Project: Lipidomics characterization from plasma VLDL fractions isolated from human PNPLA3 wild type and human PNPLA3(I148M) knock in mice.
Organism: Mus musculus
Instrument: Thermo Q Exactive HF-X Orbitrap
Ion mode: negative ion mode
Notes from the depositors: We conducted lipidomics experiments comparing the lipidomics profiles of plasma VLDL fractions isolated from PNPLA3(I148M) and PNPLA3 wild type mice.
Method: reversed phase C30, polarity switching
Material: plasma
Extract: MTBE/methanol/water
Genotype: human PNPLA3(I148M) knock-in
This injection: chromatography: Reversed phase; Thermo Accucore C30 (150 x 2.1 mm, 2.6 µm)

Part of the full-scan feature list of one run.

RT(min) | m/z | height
1.29 | 201.1130 | 1.4e5
1.29 | 295.1556 | 1.1e5
1.29 | 236.9298 | 9.9e4
1.29 | 263.9856 | 6.4e4
1.31 | 248.9410 | 1.6e5
1.31 | 253.1448 | 1.4e5
1.31 | 322.9710 | 9.4e4
1.31 | 324.9686 | 8.9e4
1.36 | 448.0424 | 2.7e5
1.37 | 309.1714 | 2.3e5
1.37 | 333.0774 | 8.2e4
1.39 | 249.0057 | 1.6e5
1.39 | 248.9452 | 1.6e5
1.40 | 236.1056 | 1.2e5
1.40 | 221.1545 | 8.9e4
1.40 | 215.0511 | 7.4e4
1.44 | 225.0020 | 8.9e4
1.44 | 387.2871 | 8.7e4
1.46 | 523.1019 | 1.6e5
1.46 | 317.0826 | 1.0e5
1.49 | 409.1088 | 2.5e5
1.49 | 242.0827 | 9.7e4
1.52 | 282.0986 | 9.4e4
1.54 | 249.0061 | 1.5e5
1.55 | 293.1401 | 1.2e5
1.55 | 266.1609 | 7.0e4
1.57 | 248.9538 | 2.3e5
1.58 | 250.9812 | 2.3e5
1.58 | 248.8504 | 8.5e4
1.58 | 275.8797 | 7.2e4
1.60 | 219.0985 | 6.6e4
1.63 | 446.7683 | 1.5e5
1.63 | 260.9163 | 1.3e5
1.63 | 227.0282 | 7.7e4
1.63 | 426.8866 | 6.4e4
1.64 | 248.9495 | 1.5e5
1.67 | 289.0877 | 1.2e5
1.73 | 222.8977 | 1.2e5
1.79 | 214.8792 | 6.4e4
1.79 | 348.8574 | 6.3e4
1.80 | 248.9539 | 1.9e5
1.80 | 248.9401 | 1.8e5
1.91 | 249.0041 | 1.8e5
1.94 | 245.9890 | 6.5e4
1.95 | 248.9450 | 1.5e5
1.95 | 256.9555 | 1.5e5
1.95 | 331.9732 | 6.5e4
2.01 | 346.1455 | 2.0e5
2.04 | 224.9958 | 8.0e4
2.09 | 353.2010 | 2.7e5
2.09 | 349.8736 | 1.2e5
2.09 | 283.1917 | 1.2e5
2.12 | 224.9989 | 1.4e5
2.13 | 204.9566 | 6.9e4
2.15 | 249.0504 | 2.5e5
2.15 | 236.9299 | 2.0e5
2.15 | 285.9090 | 1.1e5
2.15 | 362.8759 | 9.6e4
2.15 | 237.9308 | 8.2e4
2.15 | 249.2140 | 6.8e4
2.19 | 397.2269 | 1.8e5
2.19 | 248.9423 | 1.7e5
2.21 | 249.0020 | 1.7e5
2.22 | 481.9236 | 6.5e4
2.24 | 441.2532 | 1.3e5
2.25 | 248.9539 | 2.2e5
2.25 | 236.9299 | 1.1e5
2.28 | 612.3317 | 2.0e5
2.28 | 239.9029 | 6.4e4
2.30 | 249.0064 | 1.7e5
2.30 | 538.3156 | 1.1e5
2.31 | 248.9371 | 6.5e4
2.36 | 524.2791 | 1.8e5
2.39 | 844.9484 | 8.1e4
2.42 | 552.2743 | 1.2e5
2.45 | 304.9145 | 7.0e4
2.46 | 224.9947 | 8.8e4
2.48 | 248.9409 | 1.5e5
2.49 | 500.2792 | 9.4e4
2.51 | 249.0020 | 1.9e5
2.51 | 485.1401 | 8.7e4
2.55 | 326.9039 | 7.1e4
2.55 | 331.9730 | 6.6e4
2.57 | 528.2737 | 7.9e4
2.60 | 249.2141 | 6.5e4
2.64 | 225.8971 | 2.4e5
2.66 | 248.9412 | 1.7e5
2.67 | 248.9539 | 2.4e5
2.69 | 248.9326 | 6.6e4
2.70 | 250.9807 | 6.5e4
2.72 | 348.8593 | 8.4e4
2.76 | 337.2060 | 1.3e5
2.76 | 561.8784 | 6.5e4
2.78 | 456.8982 | 6.3e4
2.81 | 224.9976 | 9.0e4
2.82 | 249.0072 | 1.8e5
2.83 | 590.3474 | 6.4e4
2.86 | 236.9299 | 1.8e5
2.86 | 362.8761 | 7.1e4
2.88 | 541.3348 | 1.7e5
2.98 | 378.9331 | 1.8e5
2.98 | 248.9494 | 1.5e5
3.00 | 249.0022 | 2.2e5
3.00 | 339.2005 | 1.8e5
3.01 | 225.7957 | 1.1e5
3.01 | 212.9648 | 8.3e4
3.03 | 248.8294 | 7.1e4
3.03 | 602.8535 | 6.8e4
3.04 | 223.7980 | 1.9e5
3.06 | 357.9046 | 1.2e5
3.09 | 248.8966 | 2.5e5
3.09 | 381.2322 | 1.1e5
3.09 | 658.8203 | 7.1e4
3.10 | 369.8786 | 2.4e5
3.10 | 508.8934 | 8.2e4
3.13 | 480.3102 | 2.4e5
3.13 | 249.0098 | 9.3e4
3.15 | 608.3192 | 1.3e5
3.15 | 249.2140 | 8.1e4
3.16 | 229.0080 | 8.0e4
3.18 | 227.9064 | 1.1e5
3.18 | 316.0963 | 6.9e4
3.19 | 486.9523 | 7.1e4
3.21 | 221.8005 | 1.5e5
3.21 | 249.9634 | 6.5e4
3.24 | 245.9891 | 7.4e4
3.24 | 486.3423 | 6.5e4
3.25 | 425.2585 | 7.6e4
3.25 | 346.9970 | 7.3e4
3.25 | 272.8990 | 6.7e4
3.25 | 249.1171 | 6.4e4
3.27 | 248.9449 | 2.3e5
3.27 | 642.8074 | 7.7e4
3.28 | 249.0063 | 1.9e5
3.28 | 452.2793 | 1.1e5
3.30 | 225.8971 | 1.0e5
3.31 | 212.9790 | 7.1e4
3.31 | 556.8715 | 6.4e4
3.33 | 844.9486 | 1.1e5
3.33 | 590.8981 | 6.5e4
3.33 | 554.9393 | 6.5e4
3.33 | 634.8806 | 6.5e4
3.33 | 244.0554 | 6.4e4
3.34 | 513.3695 | 2.0e5
3.34 | 225.9084 | 1.6e5
3.34 | 312.0429 | 1.3e5
3.34 | 224.9971 | 8.1e4
3.34 | 540.9241 | 6.4e4
3.36 | 358.1075 | 2.6e5
3.36 | 641.3789 | 1.2e5
3.36 | 272.0508 | 6.6e4
3.37 | 329.1085 | 2.5e5
3.37 | 426.8865 | 1.0e5
3.37 | 249.9637 | 8.9e4
3.37 | 616.8702 | 7.8e4
3.37 | 587.9069 | 6.5e4
3.37 | 251.0918 | 6.4e4
3.42 | 456.8981 | 8.1e4
3.43 | 248.8277 | 6.6e4
3.43 | 242.1766 | 6.5e4
3.45 | 249.0019 | 1.6e5
3.46 | 506.8725 | 7.8e4
3.48 | 484.3324 | 1.1e5
3.48 | 371.1191 | 7.1e4
3.49 | 248.9408 | 2.0e5
3.49 | 638.8139 | 7.0e4
3.49 | 492.8561 | 6.9e4
3.51 | 542.8536 | 7.0e4
3.57 | 390.8220 | 7.5e4
3.58 | 249.0089 | 1.3e5
3.58 | 250.1604 | 6.4e4
3.61 | 226.8007 | 7.0e4
3.63 | 350.2709 | 2.5e5
3.64 | 249.1197 | 6.4e4
3.66 | 249.0028 | 1.9e5
3.67 | 248.9493 | 1.4e5
3.72 | 394.8913 | 6.3e4
3.73 | 392.8198 | 1.1e5
3.75 | 248.8303 | 8.2e4
3.79 | 249.0100 | 8.0e4
3.81 | 248.9408 | 1.9e5
3.82 | 526.3521 | 8.3e4
3.84 | 331.9732 | 6.3e4
3.85 | 658.8205 | 7.1e4
3.87 | 680.4154 | 7.5e4
3.90 | 249.0021 | 2.0e5
3.90 | 356.8884 | 6.4e4
3.91 | 249.1181 | 7.6e4
3.94 | 249.0063 | 1.7e5
3.94 | 554.3473 | 1.2e5
3.97 | 371.8765 | 1.1e5
3.97 | 224.9898 | 9.0e4
3.97 | 602.8538 | 6.9e4
3.97 | 634.8799 | 6.4e4
4.00 | 209.9265 | 1.9e5
4.00 | 237.9310 | 1.2e5
4.00 | 250.9807 | 1.2e5
4.00 | 285.9093 | 1.0e5
4.00 | 219.0984 | 6.4e4
4.00 | 481.9238 | 6.3e4
4.05 | 208.0726 | 7.8e4
4.06 | 356.9141 | 7.1e4
4.07 | 248.9437 | 1.9e5
4.10 | 249.0235 | 1.2e5
4.10 | 346.9971 | 6.7e4
4.15 | 248.8286 | 6.8e4
4.16 | 424.8886 | 2.3e5
4.16 | 236.9301 | 2.0e5
4.16 | 212.9790 | 6.7e4
4.16 | 362.8758 | 6.5e4
4.16 | 312.9207 | 6.3e4
4.18 | 514.8940 | 7.5e4
4.27 | 472.9115 | 6.6e4
4.27 | 561.8784 | 6.3e4
4.30 | 338.2708 | 2.3e5
4.30 | 224.9927 | 1.1e5
4.30 | 638.8130 | 7.8e4
4.34 | 394.8913 | 7.4e4
4.34 | 452.9237 | 6.7e4
4.36 | 576.8828 | 8.3e4
4.37 | 327.2335 | 1.4e5
4.42 | 616.8696 | 6.4e4
4.51 | 248.9408 | 2.0e5
4.54 | 233.9310 | 2.7e5
4.54 | 236.9300 | 2.4e5
4.54 | 209.9266 | 1.6e5
4.54 | 249.0093 | 1.1e5
4.54 | 285.9092 | 8.2e4
4.55 | 249.1180 | 7.7e4
4.57 | 248.7308 | 1.1e5
4.57 | 326.2705 | 1.1e5
4.58 | 245.9891 | 6.5e4
4.60 | 235.9192 | 7.0e4
4.60 | 390.8221 | 6.8e4
4.61 | 249.0027 | 2.0e5
4.63 | 250.1604 | 6.3e4
4.66 | 226.9656 | 8.6e4
4.70 | 248.9494 | 1.6e5
4.73 | 303.2336 | 8.5e4
4.74 | 380.9312 | 9.0e4
4.76 | 249.9633 | 6.6e4
4.79 | 250.9806 | 6.3e4
4.80 | 621.8681 | 9.0e4
4.82 | 576.8826 | 8.0e4
4.83 | 584.8408 | 6.6e4
4.85 | 227.0281 | 6.4e4
4.86 | 238.0080 | 1.4e5
4.86 | 371.1192 | 7.4e4
4.86 | 212.9790 | 6.7e4
4.86 | 561.8785 | 6.3e4
4.88 | 508.3412 | 1.3e5
4.88 | 542.8534 | 7.3e4
4.89 | 636.3508 | 9.8e4
4.89 | 316.0963 | 6.8e4
4.89 | 219.0984 | 6.5e4
4.91 | 224.9934 | 1.1e5
4.97 | 480.9608 | 7.7e4
4.97 | 594.3789 | 6.7e4
4.98 | 582.9093 | 1.2e5
4.98 | 602.8538 | 8.6e4
4.98 | 623.8650 | 6.8e4
5.00 | 634.8808 | 1.1e5
5.00 | 590.8980 | 7.9e4
5.01 | 668.8419 | 7.4e4
5.03 | 534.9319 | 1.0e5
5.03 | 362.8762 | 1.0e5
5.04 | 224.9898 | 9.5e4
5.04 | 554.9397 | 8.2e4
5.04 | 508.8931 | 8.0e4
5.04 | 598.9225 | 7.7e4
5.04 | 556.8711 | 7.6e4
5.04 | 383.0802 | 7.1e4
5.06 | 550.9454 | 1.4e5
5.06 | 642.8076 | 1.0e5
5.06 | 658.8201 | 8.9e4
5.06 | 571.8941 | 6.9e4
5.06 | 572.8223 | 6.3e4
5.07 | 604.8519 | 2.5e5
5.07 | 536.9296 | 1.9e5
5.07 | 568.8932 | 1.4e5
5.07 | 540.9239 | 1.4e5
5.07 | 552.9427 | 1.3e5
5.07 | 522.9103 | 7.6e4
5.07 | 632.8831 | 7.5e4
5.07 | 243.0605 | 6.8e4
5.09 | 249.0071 | 1.9e5
5.09 | 242.1766 | 7.8e4
5.09 | 548.9483 | 7.3e4
5.09 | 644.8045 | 6.8e4
5.10 | 248.9447 | 1.8e5
5.10 | 480.3104 | 1.7e5
5.10 | 636.8779 | 6.3e4
5.12 | 294.9540 | 6.6e4
5.15 | 248.7303 | 1.0e5
5.15 | 456.8981 | 8.0e4
5.15 | 486.9523 | 7.4e4
5.15 | 587.9067 | 6.5e4
5.18 | 248.9408 | 2.3e5
5.18 | 251.0918 | 6.9e4
5.19 | 249.0020 | 2.6e5
5.19 | 494.8530 | 6.9e4
5.19 | 249.1190 | 6.6e4
5.24 | 224.9899 | 1.2e5
5.24 | 600.9191 | 6.9e4
5.25 | 376.0680 | 6.3e4
5.27 | 331.9731 | 7.0e4
5.30 | 506.8726 | 7.0e4
5.30 | 636.8778 | 6.5e4
5.31 | 249.0053 | 1.9e5
5.33 | 209.9268 | 7.1e4
5.33 | 490.8588 | 6.6e4
5.34 | 250.9808 | 8.9e4
5.34 | 303.9140 | 6.6e4
5.40 | 248.8288 | 7.3e4
5.42 | 249.0068 | 2.2e5
5.42 | 248.9495 | 1.6e5
5.42 | 480.9609 | 8.0e4
5.42 | 380.9313 | 7.7e4
5.43 | 248.9449 | 2.2e5
5.43 | 390.8218 | 6.6e4
5.45 | 426.8864 | 6.7e4
5.46 | 588.8353 | 8.6e4
5.49 | 248.8272 | 6.9e4
5.51 | 348.8573 | 6.6e4
5.54 | 346.9975 | 6.4e4
5.55 | 304.9146 | 7.2e4
5.55 | 460.8922 | 6.9e4
5.61 | 243.0605 | 7.5e4
5.62 | 494.8529 | 6.4e4
5.65 | 248.9496 | 1.5e5
5.68 | 224.9911 | 1.2e5
5.76 | 285.9094 | 1.2e5
5.79 | 348.8575 | 7.0e4
5.82 | 540.9239 | 7.0e4
5.83 | 262.9897 | 8.5e4
5.83 | 272.0509 | 6.3e4
5.85 | 470.9132 | 6.4e4
5.86 | 249.0020 | 2.2e5
5.86 | 248.9493 | 1.5e5
5.88 | 236.9297 | 1.5e5
5.88 | 250.9807 | 1.2e5
5.88 | 247.7948 | 6.6e4
5.89 | 249.1178 | 7.6e4
5.91 | 230.9560 | 8.1e4
5.92 | 486.9523 | 7.0e4
5.94 | 346.9972 | 7.3e4
5.94 | 636.8780 | 6.3e4
5.95 | 844.9482 | 8.6e4
5.95 | 242.1765 | 8.6e4
5.97 | 248.7297 | 1.2e5
5.97 | 356.9140 | 6.7e4
5.98 | 582.3783 | 7.0e4
6.00 | 227.9068 | 6.4e4
6.03 | 380.9311 | 6.5e4
6.04 | 248.9433 | 2.5e5
6.04 | 248.8290 | 9.5e4
6.04 | 357.0907 | 6.4e4
6.08 | 249.0060 | 2.7e5
6.08 | 212.9790 | 7.2e4
6.11 | 486.9522 | 6.9e4
6.13 | 229.0082 | 6.3e4
6.14 | 508.8932 | 7.6e4
6.14 | 208.0726 | 7.1e4
6.22 | 248.9494 | 2.1e5
6.22 | 357.9048 | 7.3e4
6.26 | 249.0022 | 2.4e5
6.31 | 249.2141 | 7.4e4
6.37 | 249.1202 | 6.6e4
6.38 | 248.9403 | 2.5e5
6.40 | 514.8940 | 8.4e4
6.43 | 243.0605 | 7.2e4
6.44 | 249.0233 | 1.3e5
6.46 | 248.9373 | 1.3e5
6.47 | 658.8198 | 1.8e5
6.47 | 480.9609 | 9.7e4
6.47 | 471.9426 | 8.1e4
6.47 | 346.8599 | 7.5e4
6.47 | 657.8260 | 7.2e4
6.49 | 538.8612 | 2.5e5
6.49 | 624.8592 | 2.3e5
6.49 | 540.8579 | 2.3e5
6.49 | 582.9093 | 2.2e5
6.49 | 602.8541 | 1.8e5
6.49 | 590.8978 | 1.6e5
6.49 | 636.8780 | 1.4e5
6.49 | 598.9224 | 1.3e5
6.49 | 690.7843 | 1.2e5
6.49 | 248.7305 | 1.1e5
6.49 | 572.8220 | 8.2e4
6.49 | 294.9541 | 7.9e4
6.49 | 794.9516 | 7.3e4
6.49 | 655.8292 | 6.9e4
6.49 | 467.9483 | 6.9e4
6.49 | 894.9448 | 6.6e4
6.50 | 554.8742 | 2.7e5
6.50 | 552.9428 | 2.4e5
6.50 | 482.9579 | 2.4e5
6.50 | 642.8072 | 1.8e5
6.50 | 576.8822 | 1.7e5
6.50 | 638.8131 | 1.6e5
